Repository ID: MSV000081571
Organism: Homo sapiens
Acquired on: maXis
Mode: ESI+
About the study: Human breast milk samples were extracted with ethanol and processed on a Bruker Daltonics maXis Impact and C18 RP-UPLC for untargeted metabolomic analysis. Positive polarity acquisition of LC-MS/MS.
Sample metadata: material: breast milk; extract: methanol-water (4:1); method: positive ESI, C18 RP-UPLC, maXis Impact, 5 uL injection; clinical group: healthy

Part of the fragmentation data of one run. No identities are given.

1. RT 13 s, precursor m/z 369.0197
M/Z|Relative
97.030|4
138.051|5
165.011|5
171.027|4
175.026|4
177.045|4
182.986|4
198.971|12
201.061|4
203.050|6
210.971|9
216.975|8
220.049|6
245.062|5
277.004|15
279.003|6
295.059|5
338.025|4
366.111|78
367.111|100

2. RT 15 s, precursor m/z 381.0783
M/Z|Relative
96.042|3
138.049|2
185.024|3
381.080|100

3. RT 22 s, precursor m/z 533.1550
M/Z|Relative
182.033|19
191.038|36
200.044|26
261.028|11
263.059|21
272.063|47
279.036|11
281.070|28
321.049|12
332.088|4
344.086|10
353.092|39
362.096|100
363.057|5
363.096|9
381.066|4

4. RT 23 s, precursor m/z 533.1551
M/Z|Relative
182.033|21
191.038|37
200.042|22
242.056|4
251.058|5
261.028|12
263.059|25
272.064|41
279.037|19
281.070|27
321.049|16
332.084|5
344.086|13
353.090|45
362.096|100
363.061|4
363.097|7
381.070|4

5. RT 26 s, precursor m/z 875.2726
M/Z|Relative
353.092|5
362.097|100
363.099|8
533.154|14
533.659|5

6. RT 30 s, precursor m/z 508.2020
M/Z|Relative
120.081|100
121.085|12
149.059|4
166.086|57
167.093|7
365.105|14

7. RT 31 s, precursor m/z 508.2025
M/Z|Relative
120.081|100
121.084|9
163.059|4
166.086|65
167.090|9
191.035|5
261.030|5
365.104|18

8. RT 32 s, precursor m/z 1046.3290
M/Z|Relative
163.060|4
325.113|8
343.122|5
362.097|100
363.098|12
365.103|23
533.154|50
533.656|16
534.153|6
704.216|4

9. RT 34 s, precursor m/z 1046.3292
M/Z|Relative
163.057|5
204.084|5
325.110|12
343.122|10
360.145|4
362.097|100
363.105|9
364.093|5
365.105|25
366.113|6
533.154|57
533.655|25
534.162|10
702.225|5

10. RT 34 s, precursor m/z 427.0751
M/Z|Relative
98.989|9
116.988|8
138.053|9
152.988|12
161.013|11
170.999|10
177.008|14
182.037|12
189.004|7
191.007|7
201.004|15
202.013|13
203.025|9
207.018|12
214.015|8
219.017|25
240.022|7
247.059|7
261.028|82
279.038|100
297.050|8
321.058|12

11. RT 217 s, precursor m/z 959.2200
M/Z|Relative
183.147|27
189.127|8
211.144|29
212.152|9
215.164|7
230.179|6
286.178|100
287.179|16
385.247|7
422.963|7
442.699|6
621.265|7
730.583|7
738.856|6
788.116|7
808.128|7
810.380|9
831.136|8
858.391|11
858.906|13
859.428|7
888.433|7

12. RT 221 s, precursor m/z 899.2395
M/Z|Relative
129.101|7
183.149|25
187.147|6
211.146|12
211.190|6
228.171|100
229.174|7
233.165|19
240.133|10
261.163|26
262.164|7
284.159|8
332.197|10
454.241|6
456.996|6
560.812|6
600.337|9
724.391|8
754.742|6
776.338|6
808.171|9
830.406|7

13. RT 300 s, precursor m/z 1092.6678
M/Z|Relative
110.070|12
115.086|17
136.078|14
169.131|16
183.148|47
197.130|12
198.123|19
211.144|44
212.147|12
226.119|100
226.152|14
245.129|16
268.166|16
323.169|25
327.166|13
340.161|21
410.237|16
436.254|23
453.241|14
473.236|14
578.295|12
716.356|12

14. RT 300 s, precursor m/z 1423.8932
M/Z|Relative
129.104|26
136.075|28
183.148|22
211.144|61
226.117|100
268.164|19
282.179|23
323.167|21
327.167|30
410.248|19
436.254|68
440.251|21
511.290|34
1407.690|31
1407.809|46
1407.977|19
1408.084|26
1408.157|34
1418.583|21
1418.675|28
1418.791|39
1420.802|25

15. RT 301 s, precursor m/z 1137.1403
M/Z|Relative
101.072|18
136.076|15
183.150|27
198.121|15
211.144|37
215.141|13
217.140|12
226.118|100
233.132|21
268.168|14
323.170|12
325.186|14
340.160|12
408.261|13
410.241|15
436.257|27
453.242|18
473.229|15
480.320|13
578.299|14
598.313|14
624.369|18

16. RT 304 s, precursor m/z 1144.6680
M/Z|Relative
115.086|28
136.075|22
183.148|81
197.128|18
198.120|28
211.143|41
226.118|100
226.159|17
261.122|16
268.167|31
323.172|31
340.158|20
367.229|16
410.250|16
436.257|34
470.249|21
473.245|19
578.328|19
598.307|22
624.378|17
677.406|17
905.483|16

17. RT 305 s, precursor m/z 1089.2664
M/Z|Relative
115.086|17
136.074|18
169.102|17
183.148|56
198.125|30
211.142|38
217.131|19
226.118|100
227.120|27
268.165|28
323.171|21
324.229|20
327.166|18
339.203|29
410.241|20
429.245|17
436.249|44
473.238|18
512.286|17
578.304|23
598.295|17
624.367|17

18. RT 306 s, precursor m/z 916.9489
M/Z|Relative
110.071|22
129.102|19
169.132|18
183.147|49
198.125|17
211.144|30
226.117|100
226.156|24
233.129|16
240.097|17
245.127|17
323.171|27
327.161|17
339.196|17
354.176|23
396.220|17
436.256|21
453.247|18
511.283|17
624.366|30
640.886|18
697.378|17

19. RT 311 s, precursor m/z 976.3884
M/Z|Relative
155.120|28
169.133|28
183.148|72
197.127|28
198.123|23
203.120|56
211.142|46
217.133|30
226.118|100
226.153|21
231.117|17
323.171|25
325.188|18
327.163|18
339.199|22
354.176|27
436.254|22
511.287|22
552.311|17
624.375|24
836.533|17
946.540|17

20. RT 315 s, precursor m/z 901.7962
M/Z|Relative
115.085|19
136.075|17
155.116|17
183.148|42
198.122|29
203.121|39
205.125|22
211.141|38
226.119|100
226.151|19
231.117|19
245.133|18
261.120|17
296.186|16
310.163|17
323.176|29
327.165|29
354.171|28
436.255|19
470.244|18
507.224|21
624.366|24

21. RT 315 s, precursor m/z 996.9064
M/Z|Relative
110.069|19
169.133|29
183.147|60
198.122|21
211.143|31
226.119|100
226.156|19
268.128|35
268.162|17
286.138|26
323.170|26
327.167|22
339.203|17
354.177|26
399.225|17
436.252|19
453.243|24
470.238|16
511.285|24
604.836|15
624.379|22
697.364|22

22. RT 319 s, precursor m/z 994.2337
M/Z|Relative
110.075|20
169.132|16
183.148|62
198.123|18
211.144|31
212.114|15
226.117|100
226.147|19
227.170|15
257.126|15
309.154|15
318.141|15
323.162|16
340.159|18
367.238|15
436.257|39
453.248|23
473.240|15
507.221|15
598.303|15
624.366|24
862.465|16

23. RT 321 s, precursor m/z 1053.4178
M/Z|Relative
136.074|15
169.134|15
183.152|20
197.130|22
198.125|20
211.143|24
226.117|100
226.146|21
227.120|16
305.160|19
310.169|16
323.171|58
354.177|34
396.228|17
436.253|24
453.253|25
507.224|19
572.328|15
624.374|25
697.376|15
890.025|14
917.520|15

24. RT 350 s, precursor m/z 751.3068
M/Z|Relative
233.034|5
257.030|5
287.025|4
290.973|5
303.119|5
308.950|5
337.102|14
344.940|6
359.007|5
394.885|5
437.193|100
438.198|33
492.218|5
530.934|6
540.547|7
558.192|5
562.979|5
595.015|5
604.815|5
632.362|6
653.045|5
718.026|5

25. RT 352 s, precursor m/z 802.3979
M/Z|Relative
122.055|8
142.024|5
220.037|11
250.047|11
256.027|4
285.060|4
307.157|4
330.183|5
337.273|100
338.277|31
339.282|9
369.943|4
415.226|4
437.188|5
438.199|7
441.509|5
503.062|4
513.936|6
556.303|15
659.099|4
767.376|7
789.894|5

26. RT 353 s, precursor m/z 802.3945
M/Z|Relative
93.068|5
95.086|6
110.072|5
129.098|5
162.092|6
220.038|24
221.048|6
294.073|5
307.890|5
314.962|6
337.271|100
338.277|13
438.846|5
466.130|7
478.287|5
508.750|5
557.313|5
585.562|5
588.874|5
601.875|6
604.325|8
619.360|5

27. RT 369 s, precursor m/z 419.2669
M/Z|Relative
98.987|5
131.002|6
162.060|7
163.049|5
165.124|6
178.081|5
187.064|5
211.098|15
229.109|21
245.029|5
247.123|64
248.123|7
249.121|5
265.133|100
266.100|5
266.134|18
283.143|9
284.041|5
295.118|5
307.178|6
331.953|6
415.972|6

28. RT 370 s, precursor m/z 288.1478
M/Z|Relative
109.141|6
118.918|5
145.014|6
151.017|6
195.026|6
195.986|6
197.101|5
210.932|6
211.103|6
212.010|6
215.054|5
219.936|7
229.111|8
241.045|6
245.984|6
247.120|65
248.120|9
251.121|5
255.207|5
265.132|100
266.135|17
283.151|7

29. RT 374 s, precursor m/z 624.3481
M/Z|Relative
540.005|13
558.016|4
622.029|100

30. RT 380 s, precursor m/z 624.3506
M/Z|Relative
540.006|11
622.028|100

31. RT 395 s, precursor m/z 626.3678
M/Z|Relative
149.133|5
234.053|5
287.944|6
332.958|5
339.287|25
340.288|5
393.968|4
478.993|6
541.011|15
623.030|100
624.030|24

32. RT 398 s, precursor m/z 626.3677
M/Z|Relative
140.078|4
180.065|5
188.088|10
220.039|5
319.983|4
333.956|7
335.195|5
339.290|25
351.974|5
429.882|4
455.980|6
476.997|6
539.999|6
541.006|20
542.014|8
542.321|11
559.024|6
560.015|5
560.049|5
622.021|14
623.031|100
624.034|58

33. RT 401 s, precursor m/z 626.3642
M/Z|Relative
122.063|7
220.033|7
234.055|11
331.969|4
339.291|19
393.980|4
415.975|5
541.002|12
622.021|4
622.056|6
623.030|100
624.041|27

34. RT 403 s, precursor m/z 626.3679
M/Z|Relative
122.066|4
136.077|4
154.091|5
245.939|5
269.936|7
276.061|5
332.961|4
339.283|4
351.956|6
353.954|5
395.977|5
415.977|5
461.000|4
478.986|4
541.005|16
542.004|5
542.315|6
559.028|6
622.044|6
623.031|100
624.039|30

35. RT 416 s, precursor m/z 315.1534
M/Z|Relative
157.057|4
174.989|4
239.130|17
255.101|5
257.144|18
275.152|100
276.154|6
291.128|6
293.164|25

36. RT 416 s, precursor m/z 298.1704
M/Z|Relative
114.956|4
174.079|4
239.133|20
257.141|31
275.151|100
276.159|8
277.178|14
279.145|8
293.164|34
293.245|5
294.170|13

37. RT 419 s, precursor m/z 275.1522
M/Z|Relative
98.989|3
123.015|2
147.035|2
163.003|3
207.105|2
217.064|2
223.169|2
239.129|19
239.169|2
240.147|7
241.133|3
242.110|2
257.141|34
258.149|4
259.141|3
273.171|2
275.152|100

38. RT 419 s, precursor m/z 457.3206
M/Z|Relative
239.131|11
257.143|26
275.152|100
276.158|15
277.183|7
293.163|44
294.165|7
311.173|8

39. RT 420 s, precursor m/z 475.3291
M/Z|Relative
81.070|10
190.969|4
216.063|5
239.133|13
239.174|5
257.142|40
258.143|6
272.106|7
274.077|4
275.155|100
276.156|22
279.038|5
293.163|55
294.164|9
311.180|17
318.988|6
330.132|6
374.785|7
375.181|5
457.312|4
473.357|5

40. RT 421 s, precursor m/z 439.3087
M/Z|Relative
123.115|6
171.011|5
176.989|7
186.124|5
228.902|5
229.078|6
239.131|18
257.143|18
258.146|12
267.133|4
275.010|6
275.152|100
276.153|9
277.158|5
287.927|5
293.164|52
311.166|10
332.923|5
342.981|5
392.037|5
392.176|5
437.191|5

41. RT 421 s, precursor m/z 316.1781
M/Z|Relative
105.035|10
132.987|5
153.016|7
166.039|5
175.016|5
184.970|5
222.140|5
224.944|5
239.126|5
240.135|6
242.940|5
244.900|6
249.069|6
253.086|5
254.975|6
257.143|38
259.130|5
260.320|6
269.079|5
275.151|100
276.155|29
293.165|57

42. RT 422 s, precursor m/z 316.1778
M/Z|Relative
91.056|7
97.071|5
105.033|5
133.062|5
138.988|4
148.904|4
148.955|5
149.061|8
172.029|5
203.076|5
207.015|5
219.176|6
239.131|21
257.142|42
275.152|100
276.157|34
279.230|5
291.131|5
293.098|4
293.164|58
294.162|10
311.172|10

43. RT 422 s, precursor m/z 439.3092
M/Z|Relative
150.939|6
151.014|7
207.980|5
239.136|10
240.135|5
255.015|5
257.139|18
275.152|100
276.161|14
282.011|7
293.160|31
297.129|6
297.793|7
305.856|6
311.168|6
313.221|5
322.011|5
331.086|6
348.096|5
355.228|7
359.931|5
372.175|5

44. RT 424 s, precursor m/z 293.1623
M/Z|Relative
166.923|5
174.942|4
239.132|31
241.142|4
257.144|33
258.152|6
275.152|100
276.158|20
277.164|5
293.162|35

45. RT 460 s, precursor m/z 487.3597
M/Z|Relative
133.105|7
193.067|6
199.036|6
213.035|6
220.943|5
224.937|5
241.067|5
297.063|5
317.177|7
319.203|7
337.206|13
391.094|5
429.084|5
447.151|6
487.359|100

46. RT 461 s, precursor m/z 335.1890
M/Z|Relative
130.999|9
134.993|7
136.993|6
140.986|6
149.007|6
154.999|15
157.018|7
165.005|6
168.994|6
174.989|14
190.998|8
195.016|8
215.021|8
228.056|7
245.228|6
281.108|7
288.130|8
317.177|77
318.182|19
331.140|8
333.153|7
335.189|100

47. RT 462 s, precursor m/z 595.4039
M/Z|Relative
317.180|72
318.182|19
319.184|6
335.189|100
336.195|17

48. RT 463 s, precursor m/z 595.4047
M/Z|Relative
83.049|4
317.178|77
318.186|11
319.161|9
321.173|4
335.189|100
336.191|21

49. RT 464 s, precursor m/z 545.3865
M/Z|Relative
317.178|63
318.180|9
319.181|5
335.191|100
336.192|18

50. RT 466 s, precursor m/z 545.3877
M/Z|Relative
95.011|4
161.006|4
185.954|5
222.943|5
317.178|61
318.183|14
319.994|5
335.189|100
336.190|33
353.203|8
412.302|7
419.745|5
427.178|5

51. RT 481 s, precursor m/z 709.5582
M/Z|Relative
353.266|100
354.269|22
379.283|66
380.284|15

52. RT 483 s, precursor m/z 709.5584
M/Z|Relative
349.209|5
353.265|100
354.269|16
361.203|4
369.229|4
376.785|5
379.282|69
380.280|16
533.293|5
686.286|4

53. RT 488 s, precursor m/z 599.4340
M/Z|Relative
319.195|30
320.195|4
337.204|100
338.209|22
355.217|13
356.219|6

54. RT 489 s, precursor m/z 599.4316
M/Z|Relative
319.193|34
320.202|6
337.205|100
338.206|14
355.216|24
356.220|7

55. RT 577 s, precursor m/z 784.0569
M/Z|Relative
184.073|100
447.293|6
563.368|5
621.419|7

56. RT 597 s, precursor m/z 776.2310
M/Z|Relative
167.056|20
223.063|57
225.041|10
267.002|14
281.051|12
285.009|25
299.059|55
341.010|9
355.070|100
356.074|35
357.069|19
359.030|68
360.037|15
361.032|19
371.100|20
372.099|13
373.093|10
374.077|13
429.089|15
430.087|19
431.080|10
445.122|11

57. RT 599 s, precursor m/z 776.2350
M/Z|Relative
167.060|21
184.073|12
223.061|61
224.065|12
225.042|22
285.012|32
297.084|22
299.062|61
300.071|20
301.057|16
341.017|17
355.069|100
356.069|53
357.067|41
359.028|67
360.033|24
361.027|17
371.099|61
372.104|12
374.099|16
429.086|30
445.116|20
